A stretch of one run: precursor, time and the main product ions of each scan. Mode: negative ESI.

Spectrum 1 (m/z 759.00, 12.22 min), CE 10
758.87 100
574.95 80
738.91 69
494.91 62
431.00 57
718.85 54
614.91 52
572.93 51
476.93 46
534.88 46

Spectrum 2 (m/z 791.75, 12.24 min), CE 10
791.42 100
328.20 67
481.21 57
480.24 55
327.23 50
283.26 44
284.21 33
329.17 16
331.29 16
337.39 10

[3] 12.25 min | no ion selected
776.81 100
596.72 93
766.69 79
716.60 78
750.86 40
802.99 37
741.95 35
622.95 34
698.84 33
673.32 31

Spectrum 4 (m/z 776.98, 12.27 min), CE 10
612.97 100
552.97 70
479.18 62
716.93 61
255.22 43
478.25 43
717.52 39
354.90 38
399.05 38
776.75 34

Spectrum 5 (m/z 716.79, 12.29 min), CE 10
716.43 100
255.24 86
281.23 76
716.87 25
478.29 25
452.17 15
321.01 12
416.88 11
452.83 7
253.22 7

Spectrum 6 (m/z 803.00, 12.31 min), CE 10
594.48 100
656.87 80
593.42 57
743.44 55
539.06 50
312.41 47
412.93 43
578.95 40
519.03 38
476.93 37

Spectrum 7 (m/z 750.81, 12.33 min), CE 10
303.25 100
331.21 70
690.39 70
436.21 58
464.28 56
305.26 48
750.79 43
255.21 41
403.19 33
750.45 30

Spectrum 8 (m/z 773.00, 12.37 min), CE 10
445.04 100
560.92 100
672.85 81
606.94 75
548.85 62
328.99 56
508.89 56
629.00 56
470.96 44
314.99 38

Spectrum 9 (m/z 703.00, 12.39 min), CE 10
139.00 100
702.94 34
682.90 22
642.89 19
662.86 17
518.93 15
538.98 15
450.92 13
602.94 11
438.91 10

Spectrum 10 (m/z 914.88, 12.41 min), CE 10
540.20 100
539.23 67
778.42 55
538.24 24
868.36 23
914.78 23
544.90 17
526.91 16
537.27 14
914.51 14

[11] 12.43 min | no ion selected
716.81 100
690.79 11
776.98 5
699.33 3
509.31 3
767.00 3
802.21 2
742.10 2

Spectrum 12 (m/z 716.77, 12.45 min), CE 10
716.38 100
281.21 96
255.21 48
452.15 23
253.23 13
656.96 13
717.01 9
478.33 7
400.87 5
357.95 4

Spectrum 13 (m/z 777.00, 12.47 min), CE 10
331.28 100
332.22 48
462.19 41
444.21 37
311.00 29
329.19 26
316.94 20
510.95 17
450.88 16
445.19 14

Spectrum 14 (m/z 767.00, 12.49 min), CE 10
303.24 100
304.21 49
283.25 41
480.20 21
481.22 16
331.29 9
522.83 8
332.26 7
706.88 7
259.28 7

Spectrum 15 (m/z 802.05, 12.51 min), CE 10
801.67 100
742.41 17
357.27 9
802.38 8
281.24 8
313.29 8
279.23 5
255.19 4
661.96 3
462.29 3

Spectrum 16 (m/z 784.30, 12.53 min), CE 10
716.41 100
281.21 74
255.25 71
784.41 59
322.95 54
723.81 54
424.24 51
348.15 47
452.24 44
491.95 43

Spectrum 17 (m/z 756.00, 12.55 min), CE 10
755.92 100
591.91 91
756.35 83
411.32 62
551.95 61
709.55 61
508.01 49
447.87 48
615.86 48
695.86 45

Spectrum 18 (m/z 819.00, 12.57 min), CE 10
818.91 100
798.87 71
594.94 51
614.92 48
534.93 46
738.86 44
570.90 43
634.88 38
778.93 38
758.89 35

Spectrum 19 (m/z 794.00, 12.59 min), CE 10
331.26 100
465.18 96
779.46 58
466.23 56
447.18 38
333.25 29
281.20 24
310.30 19
462.16 18
793.91 13

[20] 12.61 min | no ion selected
716.74 100
700.91 34
690.68 15
776.95 4
766.33 3
360.71 2

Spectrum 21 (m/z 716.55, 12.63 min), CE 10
281.24 100
716.43 66
255.24 65
452.21 12
478.19 12
253.23 12
480.35 7
255.74 2
281.77 2

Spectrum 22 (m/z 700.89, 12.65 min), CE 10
281.21 100
436.22 61
255.23 29
462.19 13
444.34 12
701.05 10
282.22 9
436.47 9
418.27 8
437.25 8

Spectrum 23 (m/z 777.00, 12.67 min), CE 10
331.26 100
776.93 37
406.92 29
462.22 29
329.23 28
465.34 20
716.87 20
255.25 19
464.28 19
560.90 19

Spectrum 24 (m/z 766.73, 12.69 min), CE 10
303.24 100
480.24 22
283.27 20
331.32 11
766.41 9
460.88 4
259.20 4
412.99 4
479.04 3
404.90 2

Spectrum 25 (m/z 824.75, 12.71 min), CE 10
824.85 100
640.93 87
540.89 74
541.96 65
784.92 49
303.07 48
490.96 48
764.90 41
402.90 41
580.96 40

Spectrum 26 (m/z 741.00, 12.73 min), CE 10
740.90 100
450.91 64
516.86 58
680.93 56
343.04 52
700.82 50
301.04 49
556.87 46
470.96 44
429.01 38

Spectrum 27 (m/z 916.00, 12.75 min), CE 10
915.74 100
559.39 95
591.92 90
612.05 69
671.85 69
669.96 62
815.91 54
334.05 46
675.80 46
631.90 44

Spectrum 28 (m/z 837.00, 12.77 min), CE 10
612.94 100
796.88 83
836.80 75
836.99 74
756.94 67
548.90 64
528.89 58
686.92 58
523.92 49
656.84 47

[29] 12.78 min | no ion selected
716.78 100
701.07 84
690.64 12
674.87 7
767.00 5
802.88 5
743.07 4
777.09 3
450.40 3
324.09 2

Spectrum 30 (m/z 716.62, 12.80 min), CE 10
281.23 100
255.25 76
716.37 45
253.22 16
452.21 9
478.20 9
480.25 6
552.84 6
283.17 5
337.08 4

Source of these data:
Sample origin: Mus musculus
Instrument: ABI Sciex 5500 QTrap
Study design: Lipidomics of mouse embryonic lenses at E18.5 comparing Gpx4 knockout with wild type to test how GPX4 loss affects phospholipids and oxidized phospholipids. Four pooled lens samples per genotype were each acquired with three scan types.
Genotype: Gpx4 knockout
Material: embryonic eye lens
Method: precursor scan 255, negative mode, C18
Time: embryonic day 18.5
Sample: chromatography: Reversed phase; Thermo Accucore C18 (100 x 4.6mm, 2um)
Project: Deficiency in glutathione peroxidase 4 (GPX4) results in abnormal lens development and newborn cataract
Repository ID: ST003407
